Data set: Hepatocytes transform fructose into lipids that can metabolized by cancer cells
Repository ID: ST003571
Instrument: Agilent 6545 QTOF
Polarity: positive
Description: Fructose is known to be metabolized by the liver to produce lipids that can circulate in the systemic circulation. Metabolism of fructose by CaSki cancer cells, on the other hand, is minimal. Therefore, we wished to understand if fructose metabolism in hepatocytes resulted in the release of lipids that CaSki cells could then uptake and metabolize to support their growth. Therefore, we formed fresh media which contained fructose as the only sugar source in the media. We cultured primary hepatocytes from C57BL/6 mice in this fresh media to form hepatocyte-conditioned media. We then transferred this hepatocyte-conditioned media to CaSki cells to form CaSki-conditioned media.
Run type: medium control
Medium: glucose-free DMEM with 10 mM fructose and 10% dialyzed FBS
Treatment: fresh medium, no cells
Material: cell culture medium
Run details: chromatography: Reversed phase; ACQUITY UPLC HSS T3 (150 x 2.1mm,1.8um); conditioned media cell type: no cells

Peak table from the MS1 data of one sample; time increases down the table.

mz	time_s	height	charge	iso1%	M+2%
318.3	802	4.4e2	-	-	-
770.8	802	2.9e2	-	-	-
434.8	803	3.5e2	-	-	-
752.6	804	4.1e2	-	-	-
572.4	804	3.9e2	-	-	-
760.5	805	4.3e2	-	-	-
814.8	806	2.8e2	-	-	-
528.4	806	3.5e2	-	-	-
507.4	807	4.8e2	-	-	-
520.4	808	4.7e2	-	-	-
236.9	813	3.4e2	-	-	-
456.8	813	4.3e2	-	-	-
442.3	814	4.5e2	-	-	-
770.8	814	2.4e2	-	-	-
892.5	815	3.1e2	-	-	-
848.5	817	4.5e2	-	-	-
660.5	817	3.3e2	-	-	-
836.7	819	3.2e2	-	-	-
716.4	820	3.4e2	-	-	-
528.4	821	4.3e2	-	-	-
236.9	828	3.7e2	-	-	-
339.3	829	3.3e2	-	-	-
708.6	831	3.7e2	-	-	-
434.8	832	3.2e2	-	-	-
284.3	835	3.8e2	-	-	-
456.8	840	3.3e2	-	-	-
572.9	841	3.6e2	-	-	-
484.4	842	3.4e2	-	-	-
528.4	842	4.2e2	-	-	-
339.3	844	3.4e2	-	-	-
366.4	846	3.7e2	-	-	-
660.5	848	4.1e2	-	-	-
892.5	849	3.5e2	-	-	-
672.4	849	2.7e2	-	-	-
456.8	850	3.4e2	-	-	-
716.4	850	3.1e2	-	-	-
842.6	852	3.5e2	-	-	-
825.5	852	3.2e2	-	-	-
484.4	854	3.7e2	-	-	-
352.9	856	3.4e2	-	-	-
163.0	857	4.4e2	-	-	-
682.8	862	3.7e2	-	-	-
572.9	862	3.5e2	-	-	-
330.3	862	3.6e2	-	-	-
484.4	863	2.8e2	-	-	-
868.7	863	2.7e2	-	-	-
236.9	863	2.7e2	-	-	-
660.8	864	3.9e2	-	-	-
704.5	864	3.2e2	-	-	-
848.5	866	4.1e2	-	-	-
748.5	871	2.9e2	-	-	-
682.8	871	3.6e2	-	-	-
284.3	872	4.6e2	-	-	-
456.8	872	4.5e2	-	-	-
616.5	872	4.0e2	-	-	-
716.4	872	3.2e2	-	-	-
572.4	874	4.5e2	-	-	-
163.0	875	3.6e2	-	-	-
848.5	876	4.5e2	-	-	-
824.6	876	3.6e2	-	-	-
682.8	876	3.7e2	-	-	-
227.0	876	2.9e2	-	-	-
892.5	877	4.0e2	-	-	-
776.2	878	3.6e2	-	-	-
704.5	878	3.4e2	-	-	-
284.3	879	3.5e2	-	-	-
440.4	881	3.0e2	-	-	-
519.4	882	5.1e2	-	-	-
456.8	882	3.3e2	-	-	-
332.3	883	3.5e2	-	-	-
620.5	883	3.4e2	-	-	-
606.5	884	4.4e2	-	-	-
318.3	886	2.9e2	-	-	-
227.0	887	3.7e2	-	-	-
652.4	888	5.0e2	-	-	-
236.9	889	3.9e2	-	-	-
704.5	889	3.4e2	-	-	-
286.9	890	5.4e2	-	-	-
224.9	891	5.0e2	-	-	-
804.5	891	4.9e2	-	-	-
780.6	894	5.1e2	-	-	-
660.5	895	4.5e2	-	-	-
444.4	895	3.2e2	-	-	-
435.4	897	3.9e2	-	-	-
288.9	897	2.4e2	-	-	-
848.5	898	4.0e2	-	-	-
697.5	898	3.3e2	-	-	-
675.4	899	3.2e2	-	-	-
716.4	899	2.9e2	-	-	-
163.0	901	2.7e2	-	-	-
484.4	903	3.9e2	-	-	-
892.5	903	3.4e2	-	-	-
449.4	903	3.2e2	-	-	-
305.3	904	3.5e2	-	-	-
660.6	906	2.9e2	-	-	-
318.3	908	3.9e2	-	-	-
594.8	910	3.0e2	-	-	-
804.5	911	4.2e2	-	-	-
682.8	912	3.5e2	-	-	-
704.5	912	3.0e2	-	-	-
892.5	912	3.3e2	-	-	-
736.6	913	4.9e2	-	-	-
572.4	913	4.0e2	-	-	-
616.8	914	2.8e2	-	-	-
638.8	914	3.1e2	-	-	-
936.6	915	2.7e2	-	-	-
484.4	916	3.6e2	-	-	-
284.3	917	3.5e2	-	-	-
447.3	917	3.8e2	-	-	-
164.9	917	2.6e2	-	-	-
716.4	918	3.6e2	-	-	-
349.9	920	2.5e2	-	-	-
569.4	921	3.9e2	-	-	-
422.4	927	3.9e2	-	-	-
224.9	928	4.4e2	-	-	-
616.5	930	3.9e2	-	-	-
542.4	931	5.1e2	-	-	-
551.5	932	3.6e2	-	-	-
464.4	933	3.7e2	-	-	-
304.3	933	3.6e2	-	-	-
716.4	934	3.2e2	-	-	-
284.3	934	3.2e2	-	-	-
672.4	939	2.8e2	-	-	-
848.5	941	4.2e2	-	-	-
346.3	942	3.5e2	-	-	-
528.4	945	4.6e2	-	-	-
716.4	947	3.1e2	-	-	-
704.5	947	2.9e2	-	-	-
304.3	948	3.1e2	-	-	-
660.5	949	3.2e2	-	-	-
332.3	949	3.2e2	-	-	-
892.5	949	3.6e2	-	-	-
224.9	952	2.8e2	-	-	-
484.4	953	4.8e2	-	-	-
936.6	954	2.7e2	-	-	-
284.3	957	3.4e2	-	-	-
852.7	960	4.4e2	-	-	-
484.4	963	3.3e2	-	-	-
704.5	963	2.8e2	-	-	-
660.5	970	4.5e2	-	-	-
164.9	972	2.7e2	-	-	-
224.9	973	4.0e2	-	-	-
808.7	974	5.1e2	-	-	-
385.3	975	3.6e2	-	-	-
672.4	977	2.6e2	-	-	-
892.5	977	4.5e2	-	-	-
484.4	979	3.6e2	-	-	-
704.5	979	3.1e2	-	-	-
522.6	980	5.1e2	-	-	-
284.3	980	3.5e2	-	-	-
716.4	982	3.6e2	-	-	-
673.5	983	5.0e2	-	-	-
304.3	984	3.2e2	-	-	-
224.9	986	2.8e2	-	-	-
704.5	990	4.4e2	-	-	-
286.9	990	3.7e2	-	-	-
332.3	990	5.4e2	-	-	-
892.5	991	3.5e2	-	-	-
764.6	992	4.3e2	-	-	-
616.5	996	4.5e2	-	-	-
716.4	997	3.8e2	-	-	-
501.4	997	3.4e2	-	-	-
677.6	998	4.9e2	-	-	-
848.5	999	4.0e2	-	-	-
286.9	1000	4.7e2	-	-	-
304.3	1001	4.0e2	-	-	-
936.6	1003	3.3e2	-	-	-
716.4	1003	3.9e2	-	-	-
224.9	1005	4.0e2	-	-	-
440.9	1013	3.1e2	-	-	-
892.5	1013	3.3e2	-	-	-
284.3	1013	2.8e2	-	-	-
288.9	1014	3.6e2	-	-	-
936.6	1014	2.4e2	-	-	-
304.3	1014	3.1e2	-	-	-
486.4	1022	4.5e2	-	-	-
634.5	1023	3.1e2	-	-	-
760.5	1024	4.9e2	-	-	-
597.5	1024	4.4e2	-	-	-
156.1	1024	4.0e2	-	-	-
212.2	1024	3.8e2	-	-	-
310.3	1024	2.9e2	-	-	-
746.6	1024	2.8e2	-	-	-
484.4	1025	5.4e2	-	-	-
704.5	1025	4.1e2	-	-	-
184.2	1025	3.8e2	-	-	-
648.6	1025	3.8e2	-	-	-
509.5	1025	3.7e2	-	-	-
773.6	1025	3.1e2	-	-	-
566.6	1025	5.5e2	-	-	-
686.6	1025	5.2e2	-	-	-
651.6	1025	4.8e2	-	-	-
198.2	1026	5.1e2	-	-	-
590.6	1026	4.8e2	-	-	-
440.9	1026	3.4e2	-	-	-
286.9	1026	3.1e2	-	-	-
170.2	1026	4.5e2	-	-	-
936.6	1026	3.4e2	-	-	-
391.3	1027	4.4e2	-	-	-
892.5	1027	3.8e2	-	-	-
311.3	1027	3.5e2	-	-	-
224.9	1027	3.0e2	-	-	-
848.5	1029	4.0e2	-	-	-
462.8	1029	3.8e2	-	-	-
288.9	1029	3.5e2	-	-	-
501.4	1033	2.8e2	-	-	-
440.4	1033	3.4e2	-	-	-
672.4	1033	3.2e2	-	-	-
515.4	1034	2.6e2	-	-	-
864.5	1035	2.7e2	-	-	-
694.5	1035	5.2e2	-	-	-
634.5	1036	4.7e2	-	-	-
716.4	1036	3.5e2	-	-	-
515.4	1036	2.8e2	-	-	-
708.5	1037	2.9e2	-	-	-
164.9	1038	3.2e2	-	-	-
650.6	1038	4.8e2	-	-	-
651.6	1038	4.3e2	-	-	-
440.4	1038	3.5e2	-	-	-
804.5	1040	4.9e2	-	-	-
530.4	1040	4.9e2	-	-	-
631.5	1040	3.2e2	-	-	-
664.6	1040	2.8e2	-	-	-
665.6	1042	4.9e2	-	-	-
748.5	1042	3.6e2	-	-	-
687.6	1043	3.2e2	-	-	-
660.5	1047	4.3e2	-	-	-
716.4	1047	3.3e2	-	-	-
284.3	1048	2.9e2	-	-	-
528.4	1049	5.2e2	-	-	-
462.8	1049	3.1e2	-	-	-
836.7	1049	2.9e2	-	-	-
304.3	1049	2.5e2	-	-	-
810.6	1051	3.5e2	-	-	-
520.4	1052	3.5e2	-	-	-
936.6	1052	2.3e2	-	-	-
492.4	1056	4.4e2	-	-	-
284.3	1056	3.7e2	-	-	-
700.4	1057	3.6e2	-	-	-
498.4	1057	3.1e2	-	-	-
704.5	1062	3.0e2	-	-	-
202.9	1067	3.3e2	-	-	-
716.4	1067	3.8e2	-	-	-
528.4	1068	4.4e2	-	-	-
440.4	1069	3.3e2	-	-	-
708.3	1070	2.8e2	-	-	-
704.5	1071	4.2e2	-	-	-
202.9	1071	3.3e2	-	-	-
643.3	1072	4.4e2	-	-	-
748.5	1072	4.0e2	-	-	-
864.5	1072	2.4e2	-	-	-
892.5	1074	3.7e2	-	-	-
286.9	1074	3.1e2	-	-	-
484.4	1076	5.0e2	-	-	-
202.9	1078	3.0e2	-	-	-
217.0	1078	2.8e2	-	-	-
786.6	1079	2.6e2	-	-	-
651.6	1082	4.9e2	-	-	-
601.4	1082	3.9e2	-	-	-
304.3	1082	3.2e2	-	-	-
761.6	1085	3.3e2	-	-	-
284.3	1085	3.1e2	-	-	-
748.5	1087	2.9e2	-	-	-
704.5	1087	3.8e2	-	-	-
660.5	1089	4.6e2	-	-	-
440.4	1089	3.2e2	-	-	-
286.9	1089	3.2e2	-	-	-
716.4	1090	3.4e2	-	-	-
700.4	1091	2.3e2	-	-	-
199.0	1092	3.3e2	-	-	-
484.4	1093	3.5e2	-	-	-
304.3	1093	3.1e2	-	-	-
202.9	1094	3.7e2	-	-	-
716.4	1098	3.0e2	-	-	-
722.5	1102	2.5e2	-	-	-
848.5	1103	3.9e2	-	-	-
440.4	1104	4.0e2	-	-	-
778.7	1110	4.3e2	-	-	-
892.5	1114	3.6e2	-	-	-
788.6	1114	3.5e2	-	-	-
748.5	1115	3.3e2	-	-	-
177.0	1115	5.2e2	-	-	-
216.9	1121	4.4e2	-	-	-
704.5	1121	3.5e2	-	-	-
284.3	1122	3.4e2	-	-	-
288.9	1123	3.8e2	-	-	-
580.4	1124	3.7e2	-	-	-
892.5	1125	3.7e2	-	-	-
716.4	1128	3.5e2	-	-	-
520.5	1130	3.3e2	-	-	-
821.4	1130	3.7e2	-	-	-
770.4	1131	5.4e2	-	-	-
754.4	1131	4.0e2	-	-	-
1325.9	1131	3.1e2	-	-	-
1366.9	1131	3.0e2	-	-	-
743.4	1132	3.6e2	-	-	-
532.5	1134	3.3e2	-	-	-
792.6	1134	3.4e2	-	-	-
723.5	1135	4.4e2	-	-	-
704.5	1137	3.3e2	-	-	-
304.3	1142	3.3e2	-	-	-
892.5	1144	4.6e2	-	-	-
908.6	1145	3.4e2	-	-	-
672.4	1146	2.7e2	-	-	-
936.6	1148	2.9e2	-	-	-
704.5	1149	3.3e2	-	-	-
484.4	1149	4.0e2	-	-	-
716.4	1151	4.3e2	-	-	-
848.5	1152	4.6e2	-	-	-
638.6	1152	3.2e2	-	-	-
484.4	1156	4.6e2	-	-	-
936.6	1156	3.7e2	-	-	-
892.5	1157	3.1e2	-	-	-
704.5	1158	4.0e2	-	-	-
528.4	1162	5.1e2	-	-	-
722.5	1162	3.1e2	-	-	-
216.9	1162	4.4e2	-	-	-
243.9	1163	2.7e2	-	-	-
766.6	1164	3.8e2	-	-	-
304.3	1164	4.0e2	-	-	-
159.0	1168	3.5e2	-	-	-
548.5	1171	3.4e2	-	-	-
748.5	1171	3.3e2	-	-	-
589.6	1172	4.0e2	-	-	-
716.4	1172	4.0e2	-	-	-
892.5	1173	3.5e2	-	-	-
338.3	1173	4.2e2	-	-	-
177.0	1175	3.0e2	-	-	-
177.0	1180	2.7e2	-	-	-
892.5	1183	3.6e2	-	-	-
760.5	1184	4.4e2	-	-	-
660.5	1184	4.6e2	-	-	-
664.5	1187	2.6e2	-	-	-
264.9	1187	3.9e2	-	-	-
216.9	1190	4.0e2	-	-	-
596.5	1192	3.8e2	-	-	-
243.9	1192	3.1e2	-	-	-
686.2	1193	4.6e2	-	-	-
716.4	1195	3.6e2	-	-	-
620.6	1195	4.2e2	-	-	-
177.0	1196	2.7e2	-	-	-
484.4	1197	4.1e2	-	-	-
766.6	1197	3.2e2	-	-	-
664.5	1197	3.3e2	-	-	-
748.5	1197	3.3e2	-	-	-
338.3	1198	4.0e2	-	-	-
284.3	1198	3.4e2	-	-	-
936.6	1198	3.0e2	-	-	-
159.0	1200	3.8e2	-	-	-
150.1	1200	4.9e2	-	-	-
604.6	1200	3.9e2	-	-	-
680.5	1200	2.7e2	-	-	-
243.9	1204	3.4e2	-	-	-
440.4	1204	3.0e2	-	-	-
766.6	1206	3.0e2	-	-	-
563.4	1207	4.8e2	-	-	-
685.4	1208	3.1e2	-	-	-
936.6	1209	3.0e2	-	-	-
892.5	1210	4.5e2	-	-	-
304.3	1211	3.3e2	-	-	-
264.9	1212	3.8e2	-	-	-
216.9	1216	4.1e2	-	-	-
716.4	1217	3.4e2	-	-	-
752.6	1220	3.7e2	-	-	-
672.4	1225	2.9e2	-	-	-
685.4	1228	2.8e2	-	-	-
792.6	1229	2.8e2	-	-	-
616.6	1229	4.4e2	-	-	-
159.0	1232	2.7e2	-	-	-
716.4	1234	4.1e2	-	-	-
685.4	1234	3.2e2	-	-	-
666.6	1236	3.3e2	-	-	-
748.5	1238	3.2e2	-	-	-
660.5	1238	4.5e2	-	-	-
304.3	1238	2.6e2	-	-	-
792.6	1239	3.0e2	-	-	-
242.9	1241	3.2e2	-	-	-
792.6	1242	3.2e2	-	-	-
663.5	1242	3.1e2	-	-	-
722.5	1242	2.8e2	-	-	-
802.6	1242	4.3e2	-	-	-
685.4	1244	2.6e2	-	-	-
220.9	1245	5.3e2	-	-	-
762.2	1245	4.8e2	-	-	-
785.2	1247	4.5e2	-	-	-
304.3	1248	3.2e2	-	-	-
727.6	1251	3.8e2	-	-	-
484.4	1253	4.4e2	-	-	-
284.3	1255	2.9e2	-	-	-
663.5	1256	3.0e2	-	-	-
698.6	1256	3.0e2	-	-	-
624.6	1258	4.9e2	-	-	-
892.5	1259	3.6e2	-	-	-
597.5	1259	3.6e2	-	-	-
848.5	1260	5.1e2	-	-	-
936.6	1262	3.1e2	-	-	-
722.5	1264	5.2e2	-	-	-
808.6	1264	5.2e2	-	-	-
672.4	1264	2.7e2	-	-	-
728.5	1266	5.3e2	-	-	-
